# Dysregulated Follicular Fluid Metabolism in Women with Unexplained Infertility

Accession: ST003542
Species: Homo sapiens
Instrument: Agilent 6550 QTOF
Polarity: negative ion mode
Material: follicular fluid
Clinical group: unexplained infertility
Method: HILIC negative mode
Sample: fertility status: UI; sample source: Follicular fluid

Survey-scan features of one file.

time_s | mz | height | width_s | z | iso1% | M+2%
473 | 138.0172 | 1.0e3 | 145 | - | - | -
473 | 268.0954 | 1.0e3 | 19 | - | - | -
473 | 321.0746 | 9.3e2 | 37 | - | - | -
473 | 254.0747 | 8.2e2 | 19 | - | - | -
473 | 255.2284 | 8.2e2 | 159 | - | - | -
473 | 351.0874 | 5.5e2 | 25 | - | - | -
473 | 278.1199 | 5.4e2 | 19 | - | - | -
473 | 861.0310 | 4.7e2 | 28 | - | - | -
473 | 941.0313 | 4.5e2 | 34 | - | - | -
476 | 146.0791 | 1.8e3 | 23 | - | - | -
476 | 342.0208 | 1.6e3 | 132 | - | - | -
476 | 245.0920 | 1.1e3 | 99 | - | - | -
476 | 487.0582 | 9.3e2 | 19 | - | - | -
476 | 217.0788 | 9.1e2 | 26 | - | - | -
476 | 300.0356 | 8.7e2 | 80 | - | - | -
476 | 188.0508 | 8.3e2 | 63 | - | - | -
476 | 617.0558 | 7.6e2 | 116 | - | - | -
476 | 232.0619 | 6.6e2 | 31 | - | - | -
476 | 367.0852 | 5.6e2 | 27 | - | - | -
476 | 149.9915 | 5.2e2 | 49 | - | - | -
476 | 821.0298 | 5.1e2 | 17 | - | - | -
476 | 851.0286 | 5.0e2 | 25 | - | - | -
476 | 405.0968 | 4.9e2 | 45 | - | - | -
476 | 801.0105 | 4.5e2 | 13 | - | - | -
476 | 945.0506 | 4.4e2 | 29 | - | - | -
476 | 827.0325 | 4.4e2 | 41 | - | - | -
479 | 153.8653 | 2.4e3 | 75 | - | - | -
479 | 165.0181 | 8.6e2 | 64 | - | - | -
479 | 158.9758 | 7.7e2 | 111 | - | - | -
479 | 350.1165 | 6.8e2 | 39 | - | - | -
479 | 110.0695 | 6.8e2 | 46 | - | - | -
479 | 587.2985 | 6.7e2 | 64 | - | - | -
479 | 975.0253 | 4.3e2 | 41 | - | - | -
482 | 339.1946 | 2.3e3 | 138 | 1 | 30 | -
482 | 359.0963 | 1.6e3 | 107 | - | - | -
482 | 801.1277 | 1.1e3 | 165 | - | - | -
482 | 275.0473 | 1.1e3 | 82 | - | - | -
482 | 447.0873 | 9.0e2 | 32 | - | - | -
482 | 828.1188 | 8.3e2 | 141 | - | - | -
482 | 438.1545 | 7.9e2 | 19 | - | - | -
482 | 241.1040 | 6.9e2 | 69 | - | - | -
482 | 335.9238 | 6.6e2 | 91 | - | - | -
482 | 283.0350 | 6.5e2 | 16 | - | - | -
482 | 485.1661 | 6.3e2 | 30 | - | - | -
482 | 178.0116 | 5.3e2 | 36 | - | - | -
482 | 809.0195 | 5.0e2 | 32 | - | - | -
482 | 869.0237 | 4.7e2 | 16 | - | - | -
482 | 969.0266 | 4.7e2 | 16 | - | - | -
482 | 415.1030 | 4.6e2 | 35 | - | - | -
482 | 135.9683 | 4.5e2 | 28 | - | - | -
483 | 243.0477 | 1.9e3 | 134 | - | - | -
483 | 573.4888 | 1.0e3 | 88 | - | - | -
483 | 229.0797 | 9.9e2 | 40 | - | - | -
483 | 449.0704 | 8.8e2 | 48 | - | - | -
483 | 108.0431 | 8.0e2 | 111 | - | - | -
483 | 371.8999 | 8.0e2 | 126 | - | - | -
483 | 261.0525 | 7.5e2 | 39 | - | - | -
483 | 186.8701 | 6.2e2 | 16 | - | - | -
483 | 180.0267 | 6.0e2 | 73 | - | - | -
483 | 891.0301 | 5.0e2 | 42 | - | - | -
486 | 450.0631 | 7.1e2 | 61 | - | - | -
486 | 327.1404 | 7.0e2 | 47 | - | - | -
486 | 297.0961 | 6.3e2 | 52 | - | - | -
486 | 250.0711 | 6.1e2 | 44 | - | - | -
486 | 593.1345 | 6.1e2 | 33 | - | - | -
486 | 296.0275 | 5.9e2 | 29 | - | - | -
486 | 959.0343 | 4.7e2 | 13 | - | - | -
489 | 220.8410 | 1.0e3 | 92 | - | - | -
489 | 348.0834 | 8.4e2 | 49 | - | - | -
489 | 294.1762 | 7.2e2 | 93 | - | - | -
489 | 178.0677 | 6.9e2 | 27 | - | - | -
489 | 255.0447 | 6.9e2 | 23 | - | - | -
489 | 289.0645 | 6.5e2 | 80 | - | - | -
489 | 724.0747 | 6.1e2 | 89 | 1 | 70 | -
489 | 267.1407 | 6.1e2 | 49 | - | - | -
489 | 239.0179 | 5.6e2 | 15 | - | - | -
489 | 378.0880 | 5.4e2 | 23 | - | - | -
489 | 225.0387 | 5.2e2 | 23 | - | - | -
489 | 212.0168 | 5.2e2 | 36 | - | - | -
489 | 232.9222 | 4.4e2 | 24 | - | - | -
492 | 268.0989 | 2.7e3 | 18 | - | - | -
492 | 251.0329 | 1.3e3 | 98 | - | - | -
492 | 171.8278 | 1.0e3 | 91 | - | - | -
492 | 265.0881 | 9.8e2 | 45 | - | - | -
492 | 371.0998 | 9.6e2 | 46 | - | - | -
492 | 397.1663 | 9.5e2 | 88 | - | - | -
492 | 469.2138 | 9.2e2 | 99 | - | - | -
492 | 419.1178 | 6.5e2 | 35 | - | - | -
492 | 835.0277 | 5.1e2 | 28 | - | - | -
495 | 389.1106 | 1.4e3 | 72 | - | - | -
495 | 198.0847 | 1.4e3 | 11 | - | - | -
495 | 174.8360 | 8.4e2 | 62 | - | - | -
495 | 172.8389 | 7.7e2 | 70 | - | - | -
495 | 412.1064 | 6.7e2 | 41 | - | - | -
495 | 731.0225 | 5.9e2 | 29 | - | - | -
495 | 461.1597 | 5.6e2 | 14 | - | - | -
495 | 431.2218 | 4.9e2 | 47 | - | - | -
497 | 616.0553 | 1.7e3 | 193 | - | - | -
497 | 499.2354 | 8.7e2 | 129 | - | - | -
497 | 222.8384 | 8.6e2 | 85 | - | - | -
